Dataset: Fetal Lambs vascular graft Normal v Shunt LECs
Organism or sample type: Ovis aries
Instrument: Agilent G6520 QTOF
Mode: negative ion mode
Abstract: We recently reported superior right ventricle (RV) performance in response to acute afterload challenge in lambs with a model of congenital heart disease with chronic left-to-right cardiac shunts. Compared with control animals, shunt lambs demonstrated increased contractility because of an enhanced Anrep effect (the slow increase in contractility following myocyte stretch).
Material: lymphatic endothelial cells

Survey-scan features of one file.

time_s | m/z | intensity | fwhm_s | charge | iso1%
337 | 715.030 | 6.3e3 | 11 | - | -
338 | 179.055 | 1.6e4 | 8 | - | -
338 | 633.032 | 9.8e3 | 14 | 1 | 26
338 | 584.945 | 7.8e3 | 38 | - | -
338 | 198.975 | 7.2e3 | 53 | - | -
339 | 280.979 | 1.5e4 | 48 | - | -
339 | 417.037 | 9.7e3 | 27 | 1 | 17
339 | 499.038 | 6.7e3 | 28 | - | -
339 | 282.975 | 6.0e3 | 29 | - | -
341 | 179.098 | 1.7e4 | 9 | - | -
341 | 365.022 | 1.0e4 | 9 | - | -
341 | 335.076 | 7.1e3 | 9 | - | -
341 | 388.070 | 5.8e3 | 9 | - | -
341 | 586.973 | 5.4e3 | 9 | - | -
342 | 805.986 | 3.1e4 | 67 | - | -
343 | 980.019 | 4.0e5 | 67 | - | -
343 | 171.027 | 2.8e4 | 31 | - | -
343 | 502.942 | 9.0e3 | 42 | 1 | 14
343 | 335.034 | 7.2e3 | 27 | - | -
344 | 89.062 | 9.0e3 | 9 | - | -
344 | 880.032 | 5.6e3 | 9 | 1 | 31
345 | 806.002 | 2.9e4 | 9 | - | -
345 | 119.009 | 2.1e4 | 9 | - | -
345 | 119.076 | 2.0e4 | 9 | - | -
345 | 502.977 | 9.6e3 | 9 | - | -
345 | 504.975 | 6.3e3 | 9 | - | -
345 | 235.052 | 5.6e3 | 9 | - | -
346 | 981.020 | 8.3e4 | 67 | 1 | 19
346 | 116.972 | 6.0e4 | 65 | 1 | 3
346 | 89.024 | 8.9e3 | 34 | - | -
346 | 256.933 | 8.2e3 | 62 | - | -
346 | 586.938 | 5.1e3 | 39 | - | -
347 | 338.937 | 1.6e4 | 56 | - | -
347 | 705.991 | 8.1e3 | 333 | - | -
348 | 221.067 | 8.8e3 | 9 | - | -
348 | 281.292 | 5.8e3 | 9 | - | -
348 | 255.276 | 5.5e3 | 9 | - | -
350 | 146.983 | 1.4e4 | 41 | - | -
350 | 422.936 | 8.7e3 | 55 | - | -
350 | 880.020 | 5.9e3 | 6 | - | -
